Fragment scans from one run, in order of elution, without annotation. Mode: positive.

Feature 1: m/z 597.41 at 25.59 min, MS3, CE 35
580.3257:106 579.3254:301 567.4914:36 561.3733:72 553.3932:131 536.2586:169 518.2187:63 499.7241:68 498.2758:999 480.4312:22 462.3734:21 454.1151:58 452.3546:126 441.2468:154 415.4181:71 409.1981:46 397.1785:42 340.0331:37

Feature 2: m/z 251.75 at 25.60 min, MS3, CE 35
247.0263:275 246.3492:833 242.5301:961 199.2112:999 129.0085:538 86.0498:698 82.9765:171

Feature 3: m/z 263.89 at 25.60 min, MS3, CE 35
255.9079:78 255.1270:999 242.2706:78 147.0259:90 129.2578:271 83.9374:305

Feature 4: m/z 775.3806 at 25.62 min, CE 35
759.5136:319 758.3357:121 658.4224:97 640.3917:57 587.2488:138 569.2640:153 562.2903:100 561.3429:292 560.3293:999 559.3868:540 551.2751:52 543.3544:213 542.2708:841 541.3278:358 532.2852:84 524.3058:147 523.2924:66 491.2277:59

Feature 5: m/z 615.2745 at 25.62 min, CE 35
598.3948:47 597.3262:567 585.3243:32 579.3234:17 572.3407:43 571.3468:411 553.3398:44 536.2836:31 527.2599:42 517.3369:17 516.2927:999 498.3771:129 472.2386:32 470.2679:59 427.2596:58 415.3273:35 399.2488:23 397.1832:21

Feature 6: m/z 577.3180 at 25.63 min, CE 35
561.5124:52 560.4351:189 543.3968:94 542.3469:135 524.3219:61 462.3406:262 461.2587:999 460.3416:331 444.2148:135 443.2141:427 442.3185:192 433.2743:70 432.4803:40 426.2857:61 425.1796:248 424.1454:76 390.1705:65 372.2017:46

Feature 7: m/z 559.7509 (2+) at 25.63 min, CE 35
973.6016:63 972.4289:999 955.4389:130 954.4148:146 859.4175:293 841.9595:32 734.2626:60 730.2920:80 645.4005:52 615.3953:234 547.7088:31 542.4813:80 541.3636:107 504.2731:90 486.7596:88 486.0725:28 385.1976:32 260.2538:54

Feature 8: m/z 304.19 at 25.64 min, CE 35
294.8191:225 286.7874:16 285.8545:46 263.0454:99 235.1692:21 214.9836:999 187.1119:47

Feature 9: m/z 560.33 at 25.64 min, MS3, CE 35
542.2036:999 532.1328:39 525.4717:17 524.4359:28 506.2025:35 498.3624:23 489.4687:53 471.5798:12 447.2625:13 431.2736:12 416.1043:31 413.2301:28 374.2555:17 346.3421:15 338.4980:63 286.0045:14 214.9978:39 213.0823:11

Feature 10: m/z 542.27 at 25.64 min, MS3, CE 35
524.3439:999 523.4899:268 514.3630:288 506.3442:93 497.3169:34 496.3531:34 495.4581:28 478.6968:35 471.2148:66 453.1725:69 429.2676:57 424.7420:29 395.4756:38 394.2782:62 357.1639:41 328.3150:43 252.0127:55 250.9779:40

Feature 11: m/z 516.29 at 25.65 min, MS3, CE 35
498.2527:373 487.7150:30 472.3410:459 445.3686:999 427.3077:299 409.3016:29 383.0009:29 287.0371:30 266.6364:28

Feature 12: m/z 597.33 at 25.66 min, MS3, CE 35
580.2666:100 579.4412:382 567.4249:198 553.3912:216 536.2166:172 522.2768:33 498.2412:999 482.2409:49 480.5709:38 454.0637:22 411.6243:80 398.4833:78 381.2237:23 370.5551:20 349.8572:49

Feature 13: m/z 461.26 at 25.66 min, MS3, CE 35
443.2021:999 433.4088:94 432.6376:21 426.2353:27 425.2284:481 417.2068:31 416.1706:30 415.2444:21 408.3792:16 407.3233:42 399.1420:25 398.0204:18 362.1674:27 361.3577:36 360.3190:20 343.7490:27 273.1660:35 272.2547:13

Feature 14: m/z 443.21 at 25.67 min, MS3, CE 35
426.2230:441 425.1884:999 415.2132:162 408.2237:174 407.2026:438 398.9859:43 398.1064:207 396.9633:90 379.4513:29 344.0684:381 343.0838:111 342.1670:76 325.0681:81 300.2141:29 273.0819:79 260.9325:26 260.2579:22 243.1506:42

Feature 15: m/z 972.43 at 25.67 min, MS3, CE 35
955.4868:156 954.6121:999 937.4183:71 936.3021:254 919.4345:33 861.3330:66 857.1380:120 826.6400:78 807.3197:61 728.5061:48 716.0561:139 710.5975:106 698.6556:98 697.1234:50 681.3836:79 586.0582:99 499.0190:39 368.2764:39

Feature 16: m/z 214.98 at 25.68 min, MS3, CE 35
187.1489:999

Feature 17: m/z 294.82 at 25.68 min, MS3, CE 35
286.3969:275 285.6107:999 277.1898:589 264.6780:260 263.6382:226 251.2067:24 243.2516:57 237.3373:224 110.2006:18

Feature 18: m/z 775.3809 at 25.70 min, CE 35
758.5003:45 757.3552:67 656.3289:30 562.3287:38 561.3048:124 560.3195:373 559.2850:999 542.2662:281 541.3365:756 532.4073:23 531.2755:71 524.3011:58 523.2748:148 514.2514:23 513.3195:31 490.2207:68 470.1932:22 345.1526:32

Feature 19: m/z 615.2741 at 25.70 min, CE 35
606.3930:22 597.3757:632 585.4091:39 579.2855:27 572.3328:25 571.4852:513 553.3648:28 536.2596:28 517.2241:26 516.2651:999 498.3261:122 472.3367:45 470.2684:56 464.3677:23 454.1248:20 427.1939:50 399.4733:17 383.2984:16

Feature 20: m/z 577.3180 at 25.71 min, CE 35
561.2874:74 560.3098:157 543.3601:66 542.3781:147 524.0934:47 462.2334:250 461.2311:999 460.2067:236 444.3566:131 443.1996:366 442.1064:156 433.3040:42 426.2936:48 425.2442:154 424.2436:66 390.2927:31 372.2094:35 371.0230:27

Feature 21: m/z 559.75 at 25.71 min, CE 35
550.9543:220 547.5193:262 542.3383:761 541.4245:859 529.8624:186 518.2219:216 505.4024:120 504.3744:999 487.4820:132 486.8325:448 486.1793:445 469.3164:265 460.2383:364 435.8865:125 389.1780:171 371.2006:484 309.2739:121 260.1348:313

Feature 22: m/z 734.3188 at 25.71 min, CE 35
716.2474:136 698.2949:103 685.3860:35 680.4183:29 673.4781:30 645.0143:25 588.2587:999 582.9371:30 570.2681:599 560.4046:109 552.2496:96 504.3174:68 475.2380:79 457.1575:68 439.1890:28 412.0060:42 358.0317:101 346.2513:36

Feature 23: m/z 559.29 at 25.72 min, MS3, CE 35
541.2875:999 531.2668:37 523.3303:119 514.4340:12 513.3471:16 488.3506:10 470.3521:21 452.2814:17 428.2695:12 373.0808:13 345.1837:18

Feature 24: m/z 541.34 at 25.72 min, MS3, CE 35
524.3893:57 523.3176:999 513.4393:284 506.4551:38 505.1950:150 497.2371:35 495.3893:84 478.2555:23 470.2573:71 452.2381:92 434.6345:23 428.2773:45 412.1695:30 394.1403:71 357.3806:27 355.1934:37 345.2678:63 327.3184:33

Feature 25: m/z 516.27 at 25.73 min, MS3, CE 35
498.3013:570 472.4062:729 445.2131:999 437.4989:81 427.2445:327 401.5566:177 399.2840:105

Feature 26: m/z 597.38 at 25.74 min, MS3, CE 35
579.4370:588 567.2604:67 561.4140:16 553.4103:223 536.2342:102 535.2192:26 526.6823:17 498.3327:999 480.3644:74 452.0822:78 441.0945:11 409.5293:37 398.4113:24 371.5645:22

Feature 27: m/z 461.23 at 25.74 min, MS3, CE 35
443.2704:999 442.5817:69 433.3275:155 426.0398:34 425.2342:528 416.4800:23 408.1539:15 407.3142:44 399.3355:14 397.5609:18 362.0715:34 360.1714:17 344.1303:28 326.0128:25 314.4003:15 281.3363:14 273.2566:46 272.3054:19

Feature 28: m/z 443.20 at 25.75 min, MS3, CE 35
426.1456:121 425.2144:999 415.3696:31 412.2161:41 408.3468:79 407.2556:159 399.1069:29 398.1784:65 397.3010:71 381.0445:41 344.2103:250 343.2806:124 342.1865:58 341.5383:24 326.1120:110 273.3345:31 254.1326:38 242.2454:24

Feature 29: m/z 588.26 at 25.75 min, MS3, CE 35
570.2316:999 560.5041:31 552.3320:320 542.5187:99 534.1877:63 457.0854:97 455.2025:55 440.8314:77 437.3416:43 412.4410:94 361.3184:41 358.1329:222 346.1924:178 328.3431:65 301.8630:39 267.1600:33 231.1774:72 227.2299:33

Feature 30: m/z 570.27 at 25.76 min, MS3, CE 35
552.3316:999 542.3503:56 534.3083:279 480.2893:44 457.1398:198 455.1223:56 441.1852:353 439.2596:97 358.2957:573 338.0135:73 326.3134:27

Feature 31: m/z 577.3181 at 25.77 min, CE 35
559.3795:189 541.2740:150 523.3173:56 460.2423:999 442.2698:478 432.2408:75 425.2330:16 424.1727:215 415.2682:16 414.1815:13 406.1775:25 389.2111:52 377.1831:38 371.2969:63 361.2651:31 359.2682:14 353.3210:10 343.1219:25

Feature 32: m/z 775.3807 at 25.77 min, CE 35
758.4128:55 757.4728:111 656.3970:35 562.3522:48 561.3455:107 560.2849:482 559.2515:999 542.2707:420 541.2979:799 532.3272:30 531.2479:72 524.3588:74 523.2745:140 513.3932:27 496.3498:26 490.3475:48 470.2402:29 345.2029:33

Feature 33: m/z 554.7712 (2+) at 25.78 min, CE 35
944.5113:16 943.5744:29 928.6768:11 905.5107:742 888.6015:12 887.4844:999 864.6188:11 702.4724:247 618.4697:15 550.4733:11 545.8064:159 537.0884:37 510.1995:12 478.3165:12 472.3936:18 444.3886:16 221.8951:11 204.0766:169

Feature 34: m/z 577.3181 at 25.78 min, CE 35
570.0174:35 561.3237:70 560.2485:234 543.4276:45 542.2527:171 524.4760:49 462.2632:318 461.2803:999 460.2868:289 444.2841:129 443.1684:467 442.1321:122 433.2975:81 426.2589:74 425.2113:175 424.2338:82 390.1753:40 372.2623:37

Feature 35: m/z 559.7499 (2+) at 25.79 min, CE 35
973.5100:163 972.4334:999 955.5889:99 954.2553:149 859.3489:307 841.5388:41 734.2792:85 730.4794:73 649.4939:34 640.9882:39 615.2994:168 597.4400:38 550.9573:78 542.3167:151 541.5209:46 504.1069:86 486.6134:66 260.2856:36

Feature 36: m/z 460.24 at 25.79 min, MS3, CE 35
442.1688:999 432.2452:128 425.1571:27 424.2121:505 416.2479:31 415.1849:38 414.2249:30 407.1573:28 406.0605:31 398.2323:19 361.0934:51 359.3467:24 343.1245:37 341.1761:13 290.2081:13 272.1172:53 254.1508:28 242.0463:14

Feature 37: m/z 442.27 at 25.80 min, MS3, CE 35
425.2963:197 424.2042:999 414.3834:38 407.2963:112 406.3995:176 398.5498:20 397.9005:22 397.1042:116 396.2347:70 381.2229:21 379.1272:42 362.3459:32 343.1522:257 341.2044:50 325.0117:54 272.1881:26 254.2189:20 171.1324:47

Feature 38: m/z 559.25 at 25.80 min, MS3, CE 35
541.3663:999 531.4457:75 523.3174:130 522.6912:16 514.3082:23 512.9432:15 470.1625:25 446.3364:30 440.1512:12 400.9123:11 394.3105:15 377.2796:20 375.1530:18 373.1665:23 352.1068:14 310.2452:17 284.1226:15 268.1743:36

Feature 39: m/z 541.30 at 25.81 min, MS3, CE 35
523.3250:999 513.3344:311 505.4396:59 497.4445:77 496.1060:48 470.3043:40 452.2714:57 439.2209:32 428.2829:36 412.3189:51 394.5005:53 379.1289:35 357.2473:32 355.1115:57 345.3286:47 327.1492:35 251.0333:32 196.8704:42

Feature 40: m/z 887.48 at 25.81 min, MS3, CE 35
870.5551:287 798.3365:446 781.4095:680 745.4844:741 728.4299:113 727.4245:685 710.4008:999 702.4144:660 682.5028:131 599.3575:148 596.3099:734 568.2845:164 559.3513:147 541.5340:194 470.3683:353 431.3254:115 399.3624:597 382.6452:271

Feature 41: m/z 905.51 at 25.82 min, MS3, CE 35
887.5478:999 868.3379:11 781.3841:32 780.5543:17 762.3281:39 702.3508:980 470.6605:36 457.2831:26 431.6465:26 399.4658:11

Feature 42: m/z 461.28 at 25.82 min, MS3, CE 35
443.3021:999 442.5965:58 433.2668:105 425.2635:373 417.3005:24 416.1769:14 415.3804:26 408.3861:31 407.3184:22 400.4690:19 399.3686:35 398.2142:15 362.2974:20 344.0616:35 291.4626:18 273.1574:38 272.0929:25 243.0906:16

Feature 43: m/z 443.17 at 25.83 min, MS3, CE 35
426.2814:234 425.2373:999 424.5739:280 415.3559:194 408.1105:154 407.2912:323 398.3136:125 397.5221:71 372.3844:74 344.2416:107 343.5632:334 342.3918:88 315.3964:76 255.0953:90 254.1501:62 242.1286:85 171.9925:61 171.0741:125

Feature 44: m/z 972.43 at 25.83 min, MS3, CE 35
955.4893:274 954.5508:999 937.3498:201 936.4675:88 861.5947:48 844.5614:75 839.3966:44 827.4783:43 826.6068:54 825.6876:60 730.4438:108 716.3765:116 713.6146:73 712.3761:54 695.2454:33 665.4926:34 627.3939:44 609.4806:66

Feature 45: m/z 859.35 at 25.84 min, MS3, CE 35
841.5441:999 832.0455:86 831.1954:131 824.3811:44 807.4826:61 712.5292:40 708.3666:48 696.2188:188 629.6013:275 567.2881:52 541.5045:69 486.4218:107 456.3024:79 452.2748:81 368.3836:82

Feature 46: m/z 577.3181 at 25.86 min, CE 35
559.3953:201 541.2556:183 531.3192:12 523.2305:45 460.2561:999 442.1683:459 432.2385:71 424.1523:256 415.3008:12 414.2483:26 406.1917:33 389.2050:52 377.2446:38 371.1804:56 361.2247:23 359.2894:20 343.0572:37 272.0440:15

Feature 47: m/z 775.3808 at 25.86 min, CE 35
757.4224:84 656.3239:30 561.2852:141 559.2922:999 541.3615:941 531.4148:89 523.2422:177 515.2969:19 513.1903:38 505.4276:24 496.3799:20 490.2217:53 470.1267:42 452.0363:34 446.3420:23 440.2206:20 428.2842:30 345.1929:35

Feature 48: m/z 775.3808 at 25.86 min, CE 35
758.2892:45 757.3930:77 656.3981:34 562.4369:51 561.2956:94 560.3001:388 559.2498:999 542.3373:320 541.3139:891 532.2964:29 531.2990:61 524.2989:72 523.2974:159 514.2310:26 513.3290:32 490.2074:56 346.1636:22 345.1552:34

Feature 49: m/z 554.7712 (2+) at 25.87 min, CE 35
943.3437:32 905.4719:951 887.4617:999 702.4400:226 546.8495:19 545.8976:159 545.1617:83 537.4532:28 536.7304:47 481.6245:12 222.0066:50 204.0949:217 186.0216:29

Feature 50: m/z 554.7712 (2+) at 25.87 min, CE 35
906.4630:112 905.4291:835 888.5021:158 887.4954:999 703.4676:28 702.5042:243 596.3531:13 547.7060:19 546.5450:67 545.7604:361 537.9326:10 537.1801:28 501.3465:10 453.2021:18 444.4287:28 222.0531:45 204.0740:237 186.0709:28

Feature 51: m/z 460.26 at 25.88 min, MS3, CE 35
442.2049:999 432.2502:100 425.1903:18 424.2251:505 416.3388:32 415.1836:13 414.0445:10 407.2013:16 406.1761:20 398.3179:17 397.1089:18 361.1862:61 359.2931:40 343.1357:29 288.1068:23 272.1745:50 254.2398:21 201.0772:11

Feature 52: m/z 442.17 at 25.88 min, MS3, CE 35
425.3012:238 424.2606:999 414.3665:79 407.0556:124 406.1458:184 398.2104:33 397.0142:93 396.2456:26 343.0927:312 341.1583:46 326.1222:15 325.1274:80 323.7958:17 315.1743:15 272.1509:33 254.1882:30 242.2101:21 236.1092:15

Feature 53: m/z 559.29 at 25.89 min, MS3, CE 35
541.4265:999 531.3244:49 523.3276:114 488.1069:21 470.2603:17 452.1759:17 428.3062:10 355.1210:18 345.1157:39

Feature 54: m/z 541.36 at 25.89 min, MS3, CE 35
524.3101:26 523.2993:999 513.3643:349 505.1921:100 496.2960:28 495.3409:45 470.1585:83 452.3076:67 428.1664:40 422.0869:31 412.1621:46 394.1395:48 357.2805:32 355.2594:32 345.2188:48 327.0801:55 308.1188:34 268.1132:29

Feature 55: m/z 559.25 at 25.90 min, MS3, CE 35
541.2936:999 531.2903:60 523.3237:113 514.2277:11 513.3386:23 488.1801:11 470.2233:31 452.2633:11 446.0936:13 428.2999:12 410.2260:12 375.1959:18 345.1190:18

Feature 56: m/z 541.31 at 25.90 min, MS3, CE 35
524.3834:78 523.3444:999 513.2927:353 506.1036:51 505.3345:206 495.2707:70 479.7225:33 452.4064:37 433.8775:66 410.4700:46 397.1794:42 393.9993:55 357.1420:69 355.1830:70 345.1115:101 327.1776:115 273.9514:72 267.8578:32

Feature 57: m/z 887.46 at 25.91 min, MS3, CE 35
869.5273:192 798.3699:334 781.4920:999 745.5284:585 727.2365:740 710.3524:682 702.4824:654 685.5450:246 639.2208:222 599.2752:280 596.2396:668 525.4552:229 524.6898:196 470.5690:473 453.3127:220 431.3479:273 408.1872:242 399.4184:252

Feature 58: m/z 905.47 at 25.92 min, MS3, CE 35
887.5437:940 852.2068:10 816.1418:17 809.4066:13 798.5760:81 744.1365:11 727.5776:28 702.4208:999 613.4858:32 596.2946:39 568.2314:13 559.5451:30 525.2731:32 470.4581:10 399.3224:17

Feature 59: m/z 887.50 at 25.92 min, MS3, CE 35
798.5497:455 781.5566:809 780.9478:166 745.5881:837 727.5106:671 710.3013:999 702.4197:707 639.4284:268 596.3356:764 568.3914:139 559.5345:199 542.3492:311 541.5353:284 525.2552:639 470.4016:358 399.3103:421 382.4690:201 342.1547:197

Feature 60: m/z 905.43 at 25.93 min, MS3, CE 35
887.4756:999 870.4781:12 869.6319:47 852.3245:10 816.3741:12 798.6811:21 781.6845:21 745.4597:23 727.3955:12 702.4539:905 613.1859:17 596.5552:30 559.3419:49 497.1966:12 471.3776:11 470.3124:19 431.2911:22 399.4619:17

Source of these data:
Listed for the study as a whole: food metagenome, blank sample
MS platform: LTQ-FT (Thermo Fisher Scientific)
Run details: organism: food metagenome; food: Yogurt
Title: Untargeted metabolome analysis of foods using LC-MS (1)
